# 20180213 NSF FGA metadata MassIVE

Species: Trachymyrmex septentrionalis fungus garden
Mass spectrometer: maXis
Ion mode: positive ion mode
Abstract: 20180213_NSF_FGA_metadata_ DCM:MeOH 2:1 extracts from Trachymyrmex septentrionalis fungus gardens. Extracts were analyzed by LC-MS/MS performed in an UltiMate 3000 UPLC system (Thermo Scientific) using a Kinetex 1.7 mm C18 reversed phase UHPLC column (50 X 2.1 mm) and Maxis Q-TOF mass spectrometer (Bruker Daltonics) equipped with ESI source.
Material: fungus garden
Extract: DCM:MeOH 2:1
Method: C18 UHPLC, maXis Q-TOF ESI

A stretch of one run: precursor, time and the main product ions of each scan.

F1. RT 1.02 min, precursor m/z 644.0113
strong (>30%): 644.018
medium (5-30%): 170.062 221.072 342.085 448.173 453.943 477.818 509.977 521.792 538.002 539.012 570.898 582.036 602.045 637.957
weak (<5%): 345.976

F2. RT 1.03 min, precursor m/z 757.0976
strong (>30%): 644.010
medium (5-30%): 226.833 235.862 266.092 360.047 597.867 598.044 604.788 620.966 626.988 629.203 645.020 675.949 677.965 683.951 691.898 702.375 711.897
weak (<5%): 714.917

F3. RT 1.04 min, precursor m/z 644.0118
strong (>30%): 602.019 644.006
medium (5-30%): 205.123 218.125 268.083 384.939 457.988 509.832 517.022 518.019 538.004 550.902 555.943 581.004 582.001 582.037 599.942 604.029 619.955 639.951

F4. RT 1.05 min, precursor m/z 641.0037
strong (>30%): 602.023
medium (5-30%): 248.923 315.039 363.932 434.796 456.096 464.964 502.908 540.027 542.006 572.418 580.765 582.017 583.026 597.942 603.013 603.091 604.043 604.218 617.974 621.954 631.499

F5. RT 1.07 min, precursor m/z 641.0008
strong (>30%): 602.018 641.000
medium (5-30%): 358.959 368.819 393.072 434.983 440.968 455.976 463.158 465.869 485.069 538.005 539.991 542.012 562.024 565.004 586.961 601.942

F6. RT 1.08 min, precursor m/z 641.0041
strong (>30%): 602.017
medium (5-30%): 280.125 328.919 328.997 352.023 382.056 388.093 399.969 431.451 443.144 466.773 493.924 505.725 541.986 559.176 600.652 601.909 601.963 602.113 603.019 604.015 622.036

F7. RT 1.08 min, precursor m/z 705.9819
strong (>30%): 602.022 644.015 705.987
medium (5-30%): 102.972 350.896 352.028 370.158 410.070 437.045 474.746 499.139 511.923 529.803 531.943 567.501 582.050 602.108 603.019 640.963 645.018 685.971 687.003

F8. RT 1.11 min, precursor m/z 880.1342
strong (>30%): 259.117
medium (5-30%): 258.008 261.116 268.812 277.133 357.742 412.847 502.133 602.810 620.711 622.002 622.026 644.002 644.048 645.010 666.147 705.987 791.080 805.325 818.023

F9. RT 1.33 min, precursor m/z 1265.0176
strong (>30%): 644.018
medium (5-30%): 243.123 320.218 528.577 560.956 580.612 604.050 622.024 643.836 645.003 715.753 744.102 819.798 881.268 937.001 975.846 987.208 993.159 1057.666 1125.950 1189.690

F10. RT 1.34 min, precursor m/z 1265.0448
strong (>30%): 644.011
medium (5-30%): 135.003 488.164 526.900 612.579 643.947 644.964 645.018 648.830 685.638 724.967 831.920 952.738 1101.782 1128.038
weak (<5%): 607.612 866.062 981.186 992.061 1104.564

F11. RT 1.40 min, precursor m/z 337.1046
strong (>30%): 224.128 256.262 257.264
medium (5-30%): 100.079 116.972 122.100 135.126 146.054 152.112 199.976 202.082 204.890 204.920 209.110 222.883 235.077 273.266 294.118 295.192 307.188 313.202 331.212

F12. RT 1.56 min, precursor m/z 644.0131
strong (>30%): 602.016 644.009
medium (5-30%): 271.074 304.089 311.935 353.953 385.062 388.881 454.070 455.991 461.858 498.979 500.303 539.945 579.943 582.017 583.015 603.021 621.993 637.985 641.971 642.219

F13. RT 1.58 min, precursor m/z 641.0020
strong (>30%): 602.021
medium (5-30%): 322.860 334.937 429.033 437.993 455.984 478.006 520.001 582.006 582.997 593.002 601.922 602.249 603.028 604.061 622.020 637.891 637.973 640.993
weak (<5%): 353.162 415.966 638.015

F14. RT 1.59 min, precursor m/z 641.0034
strong (>30%): 602.018
medium (5-30%): 311.958 312.982 341.115 352.909 394.009 396.086 410.967 415.115 487.035 519.003 519.831 539.999 549.257 571.038 601.962 602.088 603.024 604.033 619.999 622.033 623.962

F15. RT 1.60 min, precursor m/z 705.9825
strong (>30%): 582.027 602.026 644.015 705.973
medium (5-30%): 280.085 281.015 351.087 391.844 427.204 502.773 538.860 575.134 582.998 586.118 603.022 644.705 646.009 657.984 679.986 685.920 687.001 703.932

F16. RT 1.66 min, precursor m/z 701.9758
strong (>30%): 644.015
medium (5-30%): 170.024 324.041 349.988 399.860 439.098 444.118 448.969 452.104 457.213 459.183 565.078 582.005 602.020 622.029 623.027 628.996 645.021 646.021 657.968 665.952 693.944

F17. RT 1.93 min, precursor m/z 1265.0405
strong (>30%): 644.009
medium (5-30%): 522.020 522.976 582.915 601.005 605.220 645.007 842.862 848.908 906.218 978.352 1043.684 1159.509 1191.009
weak (<5%): 433.834 645.064 708.967 990.960

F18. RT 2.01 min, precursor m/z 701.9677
strong (>30%): 644.013
medium (5-30%): 308.010 380.974 472.056 472.948 483.116 516.774 526.923 588.686 602.029 609.971 620.970 622.046 637.758 641.505 643.952 644.137 652.078 685.969
weak (<5%): 533.957 536.722

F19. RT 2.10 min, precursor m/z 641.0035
strong (>30%): 602.020
medium (5-30%): 214.111 338.000 340.906 371.076 392.748 393.985 427.080 459.013 485.247 503.885 525.152 538.008 540.008 557.882 558.195 594.131 601.948 603.021 603.064 619.969 639.053

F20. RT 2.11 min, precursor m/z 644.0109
strong (>30%): 602.026 644.014
medium (5-30%): 248.981 279.985 300.985 310.942 371.966 392.929 411.873 479.992 484.742 499.999 512.945 537.961 540.015 542.008 561.218 582.048 603.035 603.068 639.006 642.023

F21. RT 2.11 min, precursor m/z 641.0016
strong (>30%): 602.023 603.033
medium (5-30%): 120.982 314.094 352.860 393.973 421.060 453.982 455.989 500.002 519.728 520.842 524.164 536.118 538.760 548.174 550.542 582.025 600.910 619.962 622.033 641.010

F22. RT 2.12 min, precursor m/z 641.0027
strong (>30%): 602.020
medium (5-30%): 120.976 138.056 210.087 228.917 288.989 306.765 331.957 339.175 339.995 363.000 477.978 517.199 518.011 540.041 540.728 552.158 562.003 563.002 603.022 619.962 641.004

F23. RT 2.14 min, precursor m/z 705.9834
strong (>30%): 602.022 644.010 705.982
medium (5-30%): 346.113 346.933 359.882 396.047 402.817 405.052 413.034 430.160 435.142 463.679 495.040 517.952 519.822 532.122 645.017 665.959 685.969 686.970 697.975

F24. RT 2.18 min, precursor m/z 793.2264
strong (>30%): 793.231
medium (5-30%): 158.904 170.076 225.057 261.040 309.069 331.964 404.201 415.969 436.940 455.061 467.518 473.081 491.601 525.064 562.866 584.378 644.010 680.119 727.893 729.932 756.164

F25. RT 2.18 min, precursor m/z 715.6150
strong (>30%): 405.100
medium (5-30%): 259.092 369.181 374.084 404.103 414.101 454.946 471.705 477.865 514.612 549.912 560.945 564.940 582.019 604.022 607.809 622.043 624.019 641.034 659.983 697.936 713.960

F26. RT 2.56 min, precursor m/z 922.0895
strong (>30%): 301.073
medium (5-30%): 302.076 303.069
weak (<5%): 172.019 208.030 213.121 279.087 300.062 375.059 387.286 394.995 480.976 528.992 539.032 549.407 584.986 610.596 695.968 729.341 747.059 828.746 838.346

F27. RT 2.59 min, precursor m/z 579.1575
strong (>30%): 301.077
medium (5-30%): 146.062 168.066 187.123 205.983 208.014 215.860 244.104 267.099 302.083 303.076 324.100 332.176 334.125 371.044 381.185 441.010 444.103 480.136 499.211 516.301 559.296

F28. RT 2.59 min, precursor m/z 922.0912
strong (>30%): 301.075
medium (5-30%): 281.076 302.074 303.067 304.078 306.956 531.123 536.718 615.690 697.143
weak (<5%): 237.106 302.045 363.073 442.493 479.144 538.287 710.030 713.964 721.263 800.048 892.730 901.334

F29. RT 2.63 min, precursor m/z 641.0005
strong (>30%): 602.033
medium (5-30%): 120.975 214.108 232.086 279.091 367.134 372.099 375.147 402.323 455.122 489.131 529.067 539.085 540.008 545.145 580.347 582.018 601.959 602.088 603.025 620.997 640.997

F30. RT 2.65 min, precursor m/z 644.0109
strong (>30%): 602.015
medium (5-30%): 177.042 183.084 186.010 231.911 235.040 244.090 270.971 282.995 290.894 313.119 371.120 386.173 393.950 394.948 456.981 475.963 517.952 582.024 583.027 604.016 607.700

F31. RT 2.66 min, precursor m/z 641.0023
strong (>30%): 602.020
medium (5-30%): 138.982 188.014 274.944 279.096 330.181 336.845 387.059 398.794 427.163 456.006 477.991 486.084 491.091 510.075 519.999 558.027 582.017 603.033 605.177 622.022 641.009

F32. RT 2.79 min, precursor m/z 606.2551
strong (>30%): 263.140 264.142 343.123
medium (5-30%): 133.061 136.075 181.077 202.079 212.070 231.080 245.013 261.111 344.124 390.107 390.661 392.222 407.207 442.157 453.194 489.235 492.226 516.158 562.366

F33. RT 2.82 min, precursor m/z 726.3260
strong (>30%): 229.155
medium (5-30%): 102.059 148.066 182.104 189.019 230.147 240.104 241.081 244.938 274.121 334.955 336.079 346.129 370.072 388.154 399.112 415.174 461.151 498.167 591.669 602.015 657.957

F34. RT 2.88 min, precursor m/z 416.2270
strong (>30%): 216.126
medium (5-30%): 123.116 124.121 129.100 159.072 164.083 168.065 193.145 200.105 202.108 203.114 213.080 215.077 217.126 225.088 242.113 242.156 253.894 266.113 282.079 369.191 384.110

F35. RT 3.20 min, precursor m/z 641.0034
strong (>30%): 602.022 640.998
medium (5-30%): 210.080 248.997 250.024 297.002 367.072 384.178 397.178 444.650 502.011 504.968 518.011 584.279 590.667 601.962 603.014 604.042 617.795 622.030 631.303 637.994

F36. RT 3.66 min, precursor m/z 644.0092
strong (>30%): 602.025 644.015
medium (5-30%): 204.993 275.116 318.988 336.075 376.024 377.091 399.023 420.013 440.668 441.313 486.995 491.713 496.978 518.002 562.002 582.004 603.025 619.969 640.964 641.333

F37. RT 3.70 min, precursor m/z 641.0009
strong (>30%): 602.022
medium (5-30%): 168.183 204.020 238.127 257.104 261.162 282.879 306.190 324.094 393.936 401.005 425.189 425.866 430.113 433.952 446.725 448.058 457.998 481.272 538.022 541.019 551.950

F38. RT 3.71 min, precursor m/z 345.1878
strong (>30%): 177.087
medium (5-30%): 162.926 163.072 173.123 178.086 194.069 197.113 207.101 225.115 227.062 239.129 249.076 258.866 319.104 331.206 333.222
weak (<5%): 195.095 207.130

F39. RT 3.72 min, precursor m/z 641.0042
strong (>30%): 602.034 641.004
medium (5-30%): 156.081 246.973 266.152 285.096 302.993 308.071 320.998 342.964 352.180 371.205 383.038 395.653 437.127 441.230 452.991 518.005 527.249 569.250 582.028 603.017

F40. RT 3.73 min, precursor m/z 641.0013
strong (>30%): 602.030 603.015
medium (5-30%): 132.034 138.064 201.061 245.177 262.089 290.143 310.092 322.930 337.180 338.882 345.044 376.121 415.020 446.170 461.183 581.992 604.028 638.017 639.281 641.003

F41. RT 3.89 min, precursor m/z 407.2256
strong (>30%): 177.090
medium (5-30%): 109.101 163.077 178.095 178.165 207.099 208.090 235.098 253.147 266.133 279.133 282.124
weak (<5%): 143.086 147.046 174.916 239.143 243.074 269.136 283.165 284.150 285.186 329.083

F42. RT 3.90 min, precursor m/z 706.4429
strong (>30%): 191.069 257.168 264.187 322.892 375.041 392.179 401.974 450.991 460.281 472.516 473.897 504.233 510.126 518.014 526.660 549.021 576.651 601.993 602.039 643.976 644.037 665.953

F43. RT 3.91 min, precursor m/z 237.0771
strong (>30%): 219.062
medium (5-30%): 135.083 149.054 161.006 163.063 191.053 191.071 220.070
weak (<5%): 148.047 161.057 220.013

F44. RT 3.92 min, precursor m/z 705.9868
strong (>30%): 644.013
medium (5-30%): 282.177 292.172 320.817 339.154 392.961 396.008 411.139 415.204 477.261 482.213 504.555 562.891 592.112 592.702 640.999 644.068 644.996 646.019 666.227 668.737 705.978

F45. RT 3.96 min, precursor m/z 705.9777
strong (>30%): 644.000
medium (5-30%): 133.081 144.941 145.085 183.123 191.159 244.127 317.156 420.675 462.156 493.119 542.928 543.564 573.031 586.931 594.464 596.055 640.990 644.101 644.950 645.005 690.245

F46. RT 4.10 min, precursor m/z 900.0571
strong (>30%): 279.041 644.013
medium (5-30%): 120.965 155.119 202.908 219.046 219.099 223.135 245.045 249.080 279.236 280.041 281.069 283.191 297.054 402.145 484.923 530.067 634.944 733.703 745.867 784.369

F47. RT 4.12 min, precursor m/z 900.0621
strong (>30%): 279.040
medium (5-30%): 223.893 229.152 252.915 279.011 279.156 297.061 298.040 340.190 436.725 489.221 523.048 547.023 564.983 582.284 606.221 628.323 644.015 718.055 784.504 840.889 891.829

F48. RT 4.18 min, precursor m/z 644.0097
strong (>30%): 602.030 644.011
medium (5-30%): 136.085 215.136 220.040 264.135 270.911 276.137 354.234 355.218 371.051 378.959 405.245 418.076 444.990 465.270 501.254 511.333 550.141 603.027 604.021 627.273

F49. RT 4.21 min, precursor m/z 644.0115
strong (>30%): 184.076 602.024 644.012
medium (5-30%): 184.098 215.130 282.077 319.058 373.969 391.034 428.954 453.150 455.987 467.561 540.005 542.002 562.015 582.025 601.976 602.100 603.038 641.022 642.025

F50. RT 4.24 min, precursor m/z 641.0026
strong (>30%): 602.020
medium (5-30%): 157.014 184.070 201.152 289.984 316.908 377.146 395.178 425.254 453.987 457.975 485.040 487.231 515.291 521.946 561.998 566.955 584.023 603.026 625.518 638.373 641.004

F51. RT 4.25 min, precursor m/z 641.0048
strong (>30%): 602.027
medium (5-30%): 188.917 251.145 273.198 290.217 291.125 308.989 320.167 407.130 428.993 445.325 471.111 487.269 519.629 535.083 540.009 595.085 601.917 603.027 619.971 626.250 640.999

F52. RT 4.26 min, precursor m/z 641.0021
strong (>30%): 602.018
medium (5-30%): 184.055 184.094 210.133 213.089 249.168 289.961 318.195 334.145 341.198 348.194 390.301 402.854 429.129 434.861 455.096 491.212 546.725 557.947 603.064 619.980 641.005

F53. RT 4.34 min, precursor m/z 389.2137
strong (>30%): 177.089
medium (5-30%): 115.958 133.108 149.022 159.082 173.095 178.094 207.104 212.130 215.129 223.066 232.890 289.203 290.977 308.185 387.243
weak (<5%): 165.939 193.113 244.959 245.089 287.155 352.023

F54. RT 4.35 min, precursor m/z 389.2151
strong (>30%): 177.088
medium (5-30%): 141.126 146.064 149.007 149.023 151.017 178.091 195.094 207.098 208.094 223.090 240.976 262.138 283.153
weak (<5%): 133.966 169.054 177.134 178.985 285.160 286.197 307.117 326.187

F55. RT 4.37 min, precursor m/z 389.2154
strong (>30%): 177.090 207.098
medium (5-30%): 100.969 101.079 151.958 167.140 170.015 176.025 177.148 191.072 209.978 210.183 212.107 217.117 231.052 245.966 256.972 271.128 281.026 311.956 339.151 377.207

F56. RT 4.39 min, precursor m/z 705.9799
strong (>30%): 644.022
medium (5-30%): 210.979 294.025 323.325 497.472 500.213 515.231 521.955 522.642 523.729 556.923 561.258 574.871 582.007 602.014 603.044 625.025 626.272 686.385 693.522 695.899 703.458

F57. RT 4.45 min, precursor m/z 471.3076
strong (>30%): 102.093
medium (5-30%): 102.124 103.098 123.119 128.111 139.110 158.015 184.168 302.196
weak (<5%): 124.130 128.089 140.121 169.017 240.162 267.168 290.935 316.947 319.148 358.098 381.197 389.051 397.231

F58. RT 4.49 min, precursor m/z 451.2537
strong (>30%): 177.089 207.102
medium (5-30%): 151.053 178.098 191.087 191.106 195.023 208.105 214.190 225.101 227.115 231.050 234.092 283.148 284.150 289.890 323.234 324.213 329.189 341.237 349.132 391.254

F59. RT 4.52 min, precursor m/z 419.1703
strong (>30%): 119.050
medium (5-30%): 95.084 111.037 120.006 128.076 184.079 193.121 196.945 197.045 221.108 230.078 235.065 240.175 247.156 265.096 279.129 284.884 291.160 313.143 325.017 360.937 400.209

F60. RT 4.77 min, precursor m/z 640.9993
strong (>30%): 267.167 282.140 602.020 603.020
medium (5-30%): 127.000 179.027 180.924 379.173 465.158 496.898 540.009 555.996 567.166 579.238 582.024 603.079 603.115 606.273 621.006 621.050 637.358 641.003

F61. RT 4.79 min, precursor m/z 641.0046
strong (>30%): 602.019
medium (5-30%): 184.073 223.145 257.193 285.197 338.108 349.217 380.104 381.116 394.190 410.168 411.183 424.158 478.114 480.360 517.971 520.006 535.782 562.138 591.293 602.227 603.018

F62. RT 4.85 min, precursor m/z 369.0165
strong (>30%): 95.078 123.117 135.057 159.082 203.094 211.066 212.166 218.009 219.097 230.080 238.213 247.925 268.173 273.028 284.334 284.992 287.174 293.008 312.879 321.205 336.174 351.192

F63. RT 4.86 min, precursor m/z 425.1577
strong (>30%): 109.106 119.049 151.062 152.887 177.089 181.080 184.078 188.988 202.120 205.003 213.097 219.089 226.997 258.103 269.143 284.987 305.105 341.235
medium (5-30%): 142.004 152.982 240.108 280.100
